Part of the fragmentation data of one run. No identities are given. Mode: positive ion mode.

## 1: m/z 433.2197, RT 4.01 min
(111.043 52)
(125.095 25)
(155.070 100)
(213.118 21)
(217.108 22)
(227.128 22)
(243.116 28)
(245.137 43)
(307.109 28)
(383.207 22)
(389.178 50)
(390.195 22)
(413.217 38)
(431.198 21)

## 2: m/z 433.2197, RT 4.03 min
(101.058 19)
(111.046 23)
(113.058 15)
(127.078 16)
(155.070 100)
(173.081 25)
(217.105 47)
(227.126 23)
(261.105 15)
(306.162 13)
(389.181 67)
(390.181 17)
(401.220 18)
(413.218 14)

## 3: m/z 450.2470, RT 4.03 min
(111.042 5)
(113.064 5)
(127.075 5)
(155.070 17)
(173.080 4)
(185.146 4)
(217.107 3)
(389.182 5)
(431.198 4)
(433.206 100)
(434.209 27)
(435.211 9)
(436.210 4)
(447.290 4)

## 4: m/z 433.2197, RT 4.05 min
(155.071 34)
(181.075 18)
(187.099 17)
(213.112 45)
(217.130 21)
(227.129 94)
(231.118 28)
(241.145 26)
(245.137 41)
(271.145 17)
(401.219 100)
(413.214 48)
(414.221 29)
(427.253 18)

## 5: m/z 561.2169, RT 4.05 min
(160.993 21)
(179.001 45)
(197.012 40)
(215.024 24)
(261.107 16)
(295.086 11)
(323.081 100)
(324.086 10)
(341.090 48)
(342.097 22)
(344.064 11)
(498.494 10)
(515.192 50)
(516.191 19)

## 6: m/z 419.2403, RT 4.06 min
(157.087 17)
(163.073 14)
(213.109 17)
(227.127 35)
(231.123 21)
(245.138 51)
(252.098 19)
(369.225 19)
(383.207 37)
(387.235 31)
(401.219 100)
(402.222 19)
(417.109 12)
(419.234 16)

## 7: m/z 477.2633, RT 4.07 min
(105.034 50)
(117.091 29)
(118.094 8)
(163.075 100)
(164.077 20)
(231.118 10)
(239.128 92)
(240.132 14)
(241.135 8)
(301.167 10)
(457.246 12)
(458.231 8)
(459.317 9)
(475.265 9)

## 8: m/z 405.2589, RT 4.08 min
(107.089 11)
(143.108 12)
(167.070 10)
(171.103 29)
(199.130 10)
(217.144 47)
(227.127 12)
(245.139 81)
(261.108 11)
(369.227 19)
(373.227 12)
(387.239 100)
(388.238 25)
(403.222 13)

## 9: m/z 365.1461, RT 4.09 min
(105.032 100)
(115.075 52)
(121.064 48)
(127.080 100)
(132.081 57)
(145.000 48)
(147.081 50)
(167.073 78)
(221.157 54)
(229.125 50)
(243.094 54)
(327.251 57)
(347.239 52)
(363.198 74)

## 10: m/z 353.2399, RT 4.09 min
(104.998 26)
(137.058 26)
(137.093 27)
(159.118 27)
(234.133 28)
(267.159 31)
(271.122 36)
(297.280 27)
(305.328 32)
(325.218 28)
(333.206 29)
(334.167 33)
(351.175 45)
(351.209 100)

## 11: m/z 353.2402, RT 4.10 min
(98.983 29)
(166.077 29)
(200.065 27)
(211.131 29)
(245.098 28)
(280.197 28)
(295.226 38)
(295.281 28)
(297.180 26)
(318.239 31)
(323.093 27)
(350.712 32)
(351.171 28)
(351.214 100)

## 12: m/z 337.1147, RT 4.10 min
(109.054 81)
(123.046 70)
(129.091 57)
(187.088 68)
(191.110 59)
(215.096 73)
(262.149 68)
(268.038 62)
(273.107 65)
(293.180 65)
(320.179 73)
(321.176 62)
(335.187 89)
(335.216 100)

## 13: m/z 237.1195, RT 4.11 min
(105.033 74)
(105.876 5)
(115.083 5)
(118.076 4)
(135.042 6)
(145.110 4)
(149.048 4)
(163.075 100)
(164.080 10)
(197.121 6)
(205.111 5)
(207.058 6)
(217.010 4)
(235.132 4)

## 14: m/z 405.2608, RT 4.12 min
(125.096 10)
(143.106 4)
(171.102 15)
(189.112 11)
(217.143 19)
(227.129 24)
(245.139 38)
(246.142 4)
(285.163 5)
(369.227 28)
(370.232 9)
(387.238 100)
(388.240 32)
(389.250 5)

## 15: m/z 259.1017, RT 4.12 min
(106.086 23)
(113.058 12)
(120.089 12)
(137.102 12)
(139.081 12)
(154.053 17)
(163.072 25)
(164.078 33)
(165.090 15)
(174.071 16)
(199.170 100)
(221.151 13)
(257.120 13)
(257.249 16)

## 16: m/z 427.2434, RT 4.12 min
(145.113 31)
(151.074 46)
(163.086 31)
(166.113 26)
(177.127 26)
(193.094 26)
(203.968 27)
(233.768 28)
(279.189 36)
(286.044 26)
(319.009 27)
(385.155 26)
(425.214 100)
(425.255 61)

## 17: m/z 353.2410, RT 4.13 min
(123.117 73)
(124.081 76)
(129.055 85)
(132.972 76)
(133.063 73)
(147.074 67)
(176.152 73)
(209.160 94)
(249.142 73)
(286.152 70)
(293.170 76)
(331.060 100)
(333.205 70)
(351.213 79)

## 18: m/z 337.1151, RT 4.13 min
(121.102 62)
(147.021 62)
(151.077 57)
(163.118 65)
(171.077 70)
(173.052 68)
(209.163 62)
(222.074 100)
(229.107 65)
(237.084 59)
(253.169 59)
(317.173 59)
(334.204 62)
(335.180 100)

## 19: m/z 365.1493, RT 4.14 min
(143.103 57)
(146.063 57)
(165.097 60)
(167.072 60)
(171.033 60)
(236.087 62)
(249.150 55)
(267.155 55)
(285.161 62)
(302.040 62)
(323.080 57)
(327.147 64)
(335.089 60)
(363.215 100)

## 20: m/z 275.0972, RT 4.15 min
(99.988 55)
(109.097 55)
(132.088 52)
(145.103 55)
(176.051 62)
(181.122 52)
(203.072 50)
(206.103 60)
(219.145 60)
(241.000 50)
(247.081 55)
(259.172 100)
(268.125 50)
(273.113 50)

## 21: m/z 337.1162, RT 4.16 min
(100.074 25)
(109.066 25)
(133.102 22)
(165.092 27)
(191.145 29)
(203.148 25)
(207.132 24)
(215.020 30)
(227.107 25)
(236.212 23)
(294.083 24)
(317.293 24)
(326.166 24)
(335.226 100)

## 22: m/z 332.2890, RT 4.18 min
(95.089 7)
(105.032 14)
(108.079 8)
(137.060 7)
(149.060 100)
(150.064 22)
(150.135 7)
(169.086 7)
(212.158 8)
(251.168 7)
(268.008 9)
(312.274 8)
(314.265 23)
(315.271 18)

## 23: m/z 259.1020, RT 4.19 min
(110.109 53)
(111.113 58)
(123.115 60)
(124.085 53)
(129.985 53)
(135.115 53)
(137.051 100)
(139.072 49)
(154.097 60)
(156.056 60)
(159.141 49)
(164.079 96)
(177.164 58)
(208.103 53)

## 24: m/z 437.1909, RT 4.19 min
(117.072 9)
(120.091 9)
(133.102 12)
(142.072 9)
(235.134 11)
(273.169 9)
(286.054 9)
(293.137 9)
(317.132 21)
(377.157 100)
(378.166 25)
(401.220 13)
(435.237 26)
(435.268 21)

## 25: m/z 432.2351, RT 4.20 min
(133.095 11)
(175.115 14)
(182.050 16)
(191.115 11)
(225.118 11)
(235.133 100)
(251.126 11)
(261.118 12)
(295.153 72)
(296.154 16)
(355.179 11)
(395.208 14)
(395.239 16)
(414.213 11)

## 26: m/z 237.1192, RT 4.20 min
(91.052 8)
(96.051 8)
(105.033 48)
(106.037 21)
(115.075 35)
(117.093 8)
(119.089 7)
(123.043 7)
(163.075 100)
(164.083 21)
(186.048 8)
(211.071 10)
(222.139 7)
(235.132 8)

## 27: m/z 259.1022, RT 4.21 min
(95.049 36)
(109.101 36)
(116.933 36)
(125.093 36)
(139.074 37)
(147.979 42)
(149.133 42)
(164.080 100)
(191.145 39)
(223.086 37)
(225.119 37)
(226.107 42)
(235.089 39)
(257.247 42)

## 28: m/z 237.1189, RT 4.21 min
(97.066 6)
(105.035 71)
(109.099 6)
(115.075 12)
(123.044 6)
(125.090 6)
(157.051 7)
(163.075 100)
(164.072 6)
(183.147 7)
(189.016 7)
(189.043 12)
(209.071 7)
(219.113 12)

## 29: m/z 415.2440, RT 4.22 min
(123.040 29)
(125.098 100)
(126.102 40)
(171.100 70)
(177.053 28)
(189.112 84)
(227.128 86)
(228.137 30)
(259.092 92)
(261.111 43)
(285.137 29)
(397.221 70)
(399.233 32)
(413.264 38)

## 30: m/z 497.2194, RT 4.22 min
(117.071 12)
(125.097 9)
(133.070 9)
(143.108 9)
(165.123 8)
(212.135 9)
(251.161 9)
(259.094 92)
(260.103 21)
(261.111 100)
(263.117 14)
(437.183 10)
(443.276 11)
(495.273 11)

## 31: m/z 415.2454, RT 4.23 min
(97.099 15)
(107.086 17)
(125.096 43)
(149.058 19)
(153.088 19)
(171.101 68)
(189.112 100)
(227.127 79)
(245.135 37)
(259.095 16)
(261.109 42)
(397.222 50)
(398.227 24)
(413.264 15)

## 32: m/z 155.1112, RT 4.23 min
(91.900 5)
(95.049 11)
(97.023 5)
(99.046 5)
(107.090 10)
(109.065 8)
(109.101 100)
(110.067 5)
(110.103 28)
(111.106 5)
(113.058 8)
(119.085 7)
(123.042 5)
(137.097 27)

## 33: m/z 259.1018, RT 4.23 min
(81.068 89)
(97.103 60)
(121.098 63)
(137.098 100)
(145.122 69)
(147.081 69)
(149.099 83)
(155.106 91)
(163.081 63)
(201.113 69)
(214.103 66)
(219.077 71)
(237.078 80)
(245.076 63)

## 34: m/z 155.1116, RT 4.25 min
(93.070 3)
(95.050 4)
(96.089 4)
(99.044 5)
(106.991 4)
(107.084 10)
(109.060 6)
(109.101 100)
(110.103 14)
(119.085 3)
(136.998 3)
(137.095 25)
(138.098 9)
(151.006 3)

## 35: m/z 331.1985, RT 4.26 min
(105.033 14)
(133.105 6)
(135.078 8)
(149.059 100)
(150.058 8)
(177.086 20)
(195.097 12)
(213.118 7)
(226.216 11)
(247.122 6)
(269.066 8)
(276.204 6)
(287.142 7)
(331.199 12)

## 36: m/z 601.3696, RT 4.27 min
(107.048 45)
(108.050 11)
(133.063 8)
(146.090 6)
(171.122 6)
(189.126 15)
(261.110 20)
(262.116 6)
(283.169 100)
(284.172 26)
(339.154 7)
(365.135 57)
(366.141 11)
(566.310 6)

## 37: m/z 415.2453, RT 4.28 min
(97.100 11)
(125.096 25)
(135.080 13)
(143.113 9)
(153.093 11)
(155.106 10)
(171.102 60)
(175.113 11)
(189.113 34)
(227.126 100)
(228.132 13)
(261.104 17)
(381.227 13)
(397.221 48)

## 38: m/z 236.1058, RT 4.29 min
(95.091 11)
(105.034 37)
(117.096 12)
(123.113 12)
(125.096 16)
(163.074 100)
(169.065 11)
(171.103 12)
(189.046 28)
(209.048 27)
(223.086 12)
(225.101 12)
(227.057 30)
(234.082 35)

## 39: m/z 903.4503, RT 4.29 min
(227.058 16)
(240.137 9)
(245.069 17)
(246.076 9)
(283.089 17)
(301.093 27)
(306.162 7)
(319.108 8)
(415.223 7)
(453.168 9)
(471.189 100)
(472.194 23)
(477.209 10)
(716.413 7)

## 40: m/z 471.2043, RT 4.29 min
(93.070 19)
(145.106 20)
(153.027 27)
(191.041 20)
(213.110 30)
(227.058 39)
(233.077 30)
(245.071 58)
(245.143 21)
(261.110 100)
(263.077 21)
(267.161 22)
(299.150 25)
(435.257 28)

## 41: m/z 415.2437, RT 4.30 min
(171.100 66)
(189.115 46)
(227.129 100)
(241.146 47)
(261.108 79)
(326.122 34)
(349.105 45)
(361.007 31)
(361.234 37)
(376.260 32)
(381.227 33)
(397.237 37)
(413.196 39)
(413.260 66)

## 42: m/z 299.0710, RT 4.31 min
(111.117 21)
(191.001 33)
(205.017 23)
(214.123 21)
(225.043 29)
(229.107 21)
(239.233 29)
(248.993 21)
(257.250 21)
(267.000 31)
(281.050 100)
(282.051 32)
(283.043 23)
(297.173 21)

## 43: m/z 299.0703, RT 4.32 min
(103.075 10)
(107.049 100)
(108.051 7)
(111.980 7)
(133.064 13)
(169.125 8)
(208.034 7)
(257.249 21)
(265.019 12)
(267.001 9)
(281.049 14)
(282.048 10)
(283.049 11)
(297.071 7)

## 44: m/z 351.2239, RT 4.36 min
(125.104 27)
(147.122 28)
(175.074 28)
(196.142 27)
(197.043 27)
(221.121 28)
(229.110 27)
(235.144 42)
(250.110 28)
(251.174 28)
(288.167 28)
(291.196 33)
(308.906 28)
(349.197 100)

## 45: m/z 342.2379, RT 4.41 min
(105.033 52)
(153.090 8)
(163.075 100)
(164.079 20)
(183.101 8)
(184.106 9)
(193.160 10)
(207.130 8)
(211.152 11)
(227.062 8)
(268.192 14)
(299.158 10)
(327.221 8)
(328.180 11)

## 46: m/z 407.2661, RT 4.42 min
(121.038 42)
(139.049 100)
(140.054 42)
(171.109 62)
(225.154 42)
(227.136 43)
(229.077 43)
(240.156 100)
(369.236 75)
(369.266 67)
(371.241 62)
(388.247 75)
(389.240 45)
(405.216 100)

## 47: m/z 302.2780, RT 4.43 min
(95.087 3)
(107.073 5)
(109.100 7)
(123.119 5)
(183.175 10)
(200.197 4)
(234.225 4)
(236.236 20)
(264.233 7)
(265.013 4)
(266.247 100)
(267.250 27)
(269.010 3)
(284.258 16)

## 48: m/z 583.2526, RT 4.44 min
(115.053 37)
(117.069 37)
(143.085 74)
(146.090 100)
(168.111 38)
(173.811 37)
(188.100 44)
(216.022 37)
(232.144 37)
(261.119 41)
(267.155 57)
(382.873 43)
(551.319 51)
(581.374 63)

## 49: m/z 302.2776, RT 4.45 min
(108.080 6)
(197.059 6)
(233.078 6)
(236.241 10)
(237.246 6)
(248.236 10)
(249.218 6)
(257.062 6)
(264.234 7)
(266.248 100)
(267.194 7)
(267.250 18)
(284.258 8)
(289.035 6)

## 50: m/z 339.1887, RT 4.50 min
(163.093 5)
(193.127 5)
(197.995 5)
(237.142 5)
(283.200 5)
(287.213 5)
(288.096 5)
(298.093 5)
(298.168 5)
(318.137 5)
(323.078 7)
(323.224 5)
(325.204 5)
(337.104 100)

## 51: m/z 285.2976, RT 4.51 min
(113.058 7)
(125.093 10)
(197.082 7)
(214.091 8)
(215.058 7)
(222.104 7)
(240.233 100)
(241.236 8)
(245.126 7)
(247.118 7)
(254.090 7)
(264.146 7)
(265.148 7)
(273.100 7)

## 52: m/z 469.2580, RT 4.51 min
(133.105 44)
(138.052 48)
(139.105 50)
(215.178 44)
(217.043 58)
(257.148 44)
(261.111 100)
(265.141 44)
(267.078 46)
(311.164 44)
(428.108 46)
(434.264 60)
(449.282 46)
(467.256 98)

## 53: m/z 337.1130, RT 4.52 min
(120.046 62)
(128.072 58)
(135.008 67)
(147.115 62)
(153.068 52)
(164.080 55)
(221.115 60)
(242.219 60)
(275.039 52)
(296.191 58)
(299.154 67)
(334.298 100)
(335.200 60)
(335.301 77)

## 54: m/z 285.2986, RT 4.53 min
(109.065 2)
(135.117 2)
(163.042 2)
(171.033 2)
(183.169 2)
(205.182 2)
(218.069 2)
(225.190 2)
(240.232 100)
(241.236 17)
(242.241 2)
(262.127 2)
(263.126 2)
(267.208 2)

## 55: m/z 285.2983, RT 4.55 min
(106.085 15)
(113.060 18)
(125.097 8)
(129.098 11)
(131.105 10)
(159.078 8)
(191.134 9)
(200.134 10)
(210.110 10)
(220.085 9)
(240.232 100)
(241.139 8)
(241.235 33)
(283.147 12)

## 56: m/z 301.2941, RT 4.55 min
(113.059 4)
(137.061 3)
(153.132 3)
(210.124 3)
(240.233 100)
(240.274 7)
(241.235 16)
(255.102 4)
(257.245 3)
(261.114 3)
(266.179 3)
(271.119 3)
(285.282 4)
(299.060 3)

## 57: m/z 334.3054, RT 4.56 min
(105.034 67)
(149.059 100)
(150.064 26)
(151.074 16)
(151.985 16)
(182.077 16)
(182.128 20)
(204.155 21)
(209.146 16)
(239.029 19)
(271.165 16)
(286.166 15)
(287.118 20)
(332.321 18)

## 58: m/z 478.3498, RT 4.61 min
(111.081 12)
(135.084 14)
(137.093 12)
(143.083 12)
(189.111 13)
(211.065 10)
(253.150 13)
(261.181 11)
(280.265 21)
(289.109 10)
(316.283 100)
(317.288 25)
(318.288 23)
(435.184 11)

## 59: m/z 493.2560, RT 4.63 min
(121.041 40)
(220.214 44)
(239.126 37)
(259.093 35)
(273.169 56)
(274.176 57)
(322.188 46)
(401.214 100)
(439.258 37)
(473.268 69)
(474.258 50)
(477.307 38)
(491.223 38)
(491.262 54)

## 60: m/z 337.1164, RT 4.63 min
(99.080 10)
(106.062 12)
(177.121 11)
(199.063 9)
(211.097 9)
(215.146 10)
(218.101 12)
(317.208 11)
(321.183 10)
(324.376 11)
(334.295 9)
(335.181 34)
(335.218 100)
(335.293 16)

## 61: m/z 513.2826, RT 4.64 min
(109.064 100)
(127.075 60)
(153.092 63)
(250.122 60)
(274.179 65)
(275.080 83)
(317.672 77)
(323.192 63)
(363.190 75)
(431.702 60)
(441.214 65)
(495.404 63)
(499.360 67)
(511.180 67)

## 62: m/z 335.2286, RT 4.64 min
(125.101 43)
(125.986 45)
(135.119 45)
(147.119 47)
(149.057 78)
(150.062 100)
(171.101 43)
(199.144 47)
(201.116 69)
(222.151 47)
(236.108 51)
(290.144 45)
(317.215 82)
(320.186 45)

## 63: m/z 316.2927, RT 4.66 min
(105.033 18)
(111.042 6)
(112.119 6)
(139.115 6)
(149.060 100)
(150.064 7)
(159.081 6)
(250.255 11)
(279.188 6)
(280.262 43)
(287.125 6)
(297.153 6)
(298.718 6)
(303.680 7)

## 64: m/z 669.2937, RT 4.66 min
(135.080 52)
(159.086 58)
(169.114 52)
(199.004 52)
(212.054 52)
(244.989 52)
(269.100 54)
(476.075 56)
(600.202 60)
(604.721 56)
(610.032 73)
(641.357 65)
(665.374 71)
(667.336 100)

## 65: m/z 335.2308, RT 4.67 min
(105.033 91)
(149.062 100)
(150.065 88)
(195.099 63)
(201.003 74)
(209.036 49)
(209.120 49)
(213.118 53)
(237.191 53)
(252.101 51)
(280.190 53)
(280.233 51)
(318.186 53)
(333.328 56)

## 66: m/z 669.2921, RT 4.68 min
(95.052 66)
(115.053 88)
(117.076 66)
(157.101 88)
(177.114 66)
(183.114 95)
(316.175 73)
(337.106 68)
(353.193 100)
(365.139 98)
(445.006 68)
(501.290 76)
(588.009 80)
(604.247 93)

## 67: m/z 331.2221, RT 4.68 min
(102.058 10)
(105.034 20)
(136.059 10)
(149.060 100)
(150.063 16)
(172.101 17)
(193.996 10)
(194.997 13)
(196.998 13)
(223.095 9)
(279.197 26)
(313.205 13)
(316.283 17)
(329.221 9)

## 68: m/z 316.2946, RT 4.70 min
(149.060 4)
(197.191 5)
(214.216 2)
(248.237 2)
(250.253 16)
(251.254 2)
(262.254 2)
(263.238 2)
(278.248 2)
(280.263 100)
(281.266 19)
(282.270 2)
(298.273 9)
(299.276 2)

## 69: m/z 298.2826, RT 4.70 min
(117.086 8)
(121.085 7)
(141.091 10)
(250.250 19)
(255.115 8)
(257.244 12)
(258.086 9)
(264.285 6)
(268.271 8)
(275.257 11)
(278.245 9)
(280.263 100)
(281.267 30)
(282.271 10)

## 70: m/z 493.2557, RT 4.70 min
(119.050 89)
(125.099 100)
(182.107 89)
(224.091 93)
(238.172 82)
(239.022 89)
(276.145 96)
(280.077 93)
(338.269 96)
(363.209 89)
(435.200 93)
(454.163 86)
(477.284 89)
(487.221 82)

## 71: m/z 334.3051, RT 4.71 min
(104.965 11)
(105.034 11)
(120.069 10)
(120.912 8)
(149.060 100)
(150.062 16)
(151.074 9)
(175.150 10)
(178.990 9)
(279.243 9)
(293.187 10)
(298.280 11)
(316.277 11)
(332.302 11)

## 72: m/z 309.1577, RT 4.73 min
(107.048 93)
(119.050 48)
(133.066 47)
(137.058 76)
(141.070 48)
(147.044 56)
(161.061 83)
(185.092 45)
(215.107 63)
(229.084 61)
(235.076 63)
(255.101 98)
(267.101 54)
(277.123 100)

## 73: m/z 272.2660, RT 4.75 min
(97.067 6)
(117.054 10)
(139.074 8)
(146.101 7)
(167.104 6)
(205.071 6)
(215.172 6)
(224.240 17)
(236.226 11)
(237.148 7)
(237.183 6)
(238.196 7)
(254.247 100)
(255.250 24)

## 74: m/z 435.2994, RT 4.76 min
(111.079 44)
(121.038 86)
(121.100 52)
(133.100 90)
(139.050 100)
(217.081 44)
(221.130 44)
(226.086 46)
(246.141 46)
(249.148 50)
(317.151 52)
(391.259 52)
(416.306 50)
(433.270 72)

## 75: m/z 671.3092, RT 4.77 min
(105.036 18)
(133.104 14)
(169.097 19)
(365.127 15)
(585.933 14)
(601.337 15)
(650.315 18)
(651.309 22)
(652.311 24)
(652.426 14)
(667.348 24)
(668.329 19)
(669.272 100)
(669.337 15)

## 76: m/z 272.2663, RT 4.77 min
(91.054 5)
(96.088 4)
(109.068 5)
(115.079 4)
(135.121 4)
(137.123 4)
(219.211 5)
(224.237 25)
(236.235 10)
(237.215 4)
(243.091 4)
(254.248 100)
(255.253 21)
(255.293 4)

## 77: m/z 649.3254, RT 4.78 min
(111.046 18)
(155.071 42)
(156.074 11)
(166.087 12)
(174.099 12)
(216.109 12)
(261.115 16)
(317.169 11)
(337.105 100)
(338.107 28)
(392.983 11)
(435.271 12)
(467.219 13)
(605.271 24)

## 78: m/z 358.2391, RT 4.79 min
(163.076 9)
(221.108 6)
(235.124 6)
(237.139 7)
(272.143 5)
(299.153 5)
(314.177 7)
(315.183 5)
(326.165 9)
(327.172 11)
(328.178 5)
(342.197 100)
(343.201 29)
(344.206 4)

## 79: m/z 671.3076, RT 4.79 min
(103.055 21)
(141.067 17)
(157.096 17)
(196.953 16)
(253.158 15)
(257.142 17)
(313.180 20)
(337.105 18)
(365.136 22)
(523.158 18)
(528.323 21)
(572.211 17)
(650.319 18)
(669.273 100)

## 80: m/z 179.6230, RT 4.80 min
(91.056 29)
(98.985 27)
(105.037 29)
(112.990 31)
(124.993 33)
(137.071 31)
(149.071 31)
(156.079 28)
(157.088 28)
(164.085 59)
(166.054 36)
(172.102 100)
(173.107 33)
(177.166 31)

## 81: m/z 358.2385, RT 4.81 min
(105.033 9)
(163.075 21)
(221.107 4)
(235.124 5)
(272.141 5)
(284.138 4)
(299.148 4)
(314.174 4)
(315.181 5)
(326.165 13)
(327.174 11)
(342.197 100)
(343.201 26)
(344.203 6)

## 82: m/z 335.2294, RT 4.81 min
(95.085 41)
(149.057 100)
(149.135 36)
(151.069 36)
(173.112 38)
(189.128 34)
(198.063 39)
(204.059 48)
(279.223 53)
(287.202 45)
(298.285 38)
(316.283 70)
(318.215 50)
(333.165 63)

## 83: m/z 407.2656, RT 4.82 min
(109.104 31)
(113.055 31)
(121.041 59)
(122.041 58)
(161.134 32)
(163.106 32)
(186.051 32)
(223.172 35)
(269.161 32)
(303.157 38)
(311.171 38)
(389.242 100)
(390.249 43)
(405.232 49)

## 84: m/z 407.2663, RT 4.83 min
(114.981 42)
(121.041 63)
(122.045 49)
(133.102 42)
(147.112 44)
(180.092 42)
(191.071 42)
(225.104 51)
(249.192 46)
(341.234 44)
(366.148 46)
(389.248 100)
(405.222 75)
(405.258 44)

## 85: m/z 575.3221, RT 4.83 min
(199.094 20)
(213.105 14)
(227.130 28)
(228.130 12)
(261.109 46)
(337.103 100)
(338.108 23)
(365.134 35)
(369.191 15)
(387.206 30)
(440.267 15)
(521.274 13)
(540.288 13)
(557.291 16)

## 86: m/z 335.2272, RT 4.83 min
(103.051 35)
(105.036 32)
(149.064 61)
(150.062 49)
(151.099 32)
(167.105 55)
(236.081 35)
(250.261 32)
(279.232 31)
(293.122 33)
(308.005 33)
(316.283 100)
(329.279 33)
(333.204 93)

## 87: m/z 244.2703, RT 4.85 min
(109.066 14)
(113.059 30)
(118.080 16)
(119.013 13)
(121.109 16)
(125.093 16)
(133.102 13)
(147.120 14)
(163.980 16)
(187.074 14)
(209.111 19)
(209.151 21)
(226.252 100)
(227.170 14)

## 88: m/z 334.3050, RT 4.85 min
(105.034 21)
(129.023 10)
(149.059 100)
(150.062 36)
(171.028 11)
(213.121 11)
(251.766 11)
(270.281 16)
(287.159 11)
(297.256 11)
(298.269 12)
(306.667 12)
(319.200 12)
(332.315 48)

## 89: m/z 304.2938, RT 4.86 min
(113.060 7)
(137.065 7)
(153.090 6)
(183.104 6)
(191.108 8)
(204.118 7)
(214.129 8)
(224.106 6)
(238.257 11)
(250.253 11)
(268.263 55)
(269.267 19)
(286.274 100)
(287.278 31)

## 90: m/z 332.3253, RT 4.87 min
(81.980 7)
(105.033 36)
(119.017 6)
(131.048 6)
(132.983 6)
(135.115 7)
(145.101 7)
(146.900 6)
(149.059 100)
(149.872 7)
(150.063 8)
(150.986 6)
(236.181 7)
(276.204 7)

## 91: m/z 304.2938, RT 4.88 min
(105.034 44)
(113.057 43)
(142.963 32)
(174.987 31)
(189.111 31)
(212.002 35)
(225.119 41)
(233.227 31)
(254.131 33)
(256.259 100)
(268.174 33)
(268.264 69)
(283.029 47)
(286.272 80)

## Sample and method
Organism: Homo sapiens
MS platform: maXis
Preparation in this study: Skin swab extracts analysed by LC-MS/MS on a Bruker maXis qTOF; reference samples (standards, microbial cultures) run in the same way.
Study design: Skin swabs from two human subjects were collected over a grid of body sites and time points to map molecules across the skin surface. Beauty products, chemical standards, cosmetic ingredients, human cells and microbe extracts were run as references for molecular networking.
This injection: material: skin swab
Project: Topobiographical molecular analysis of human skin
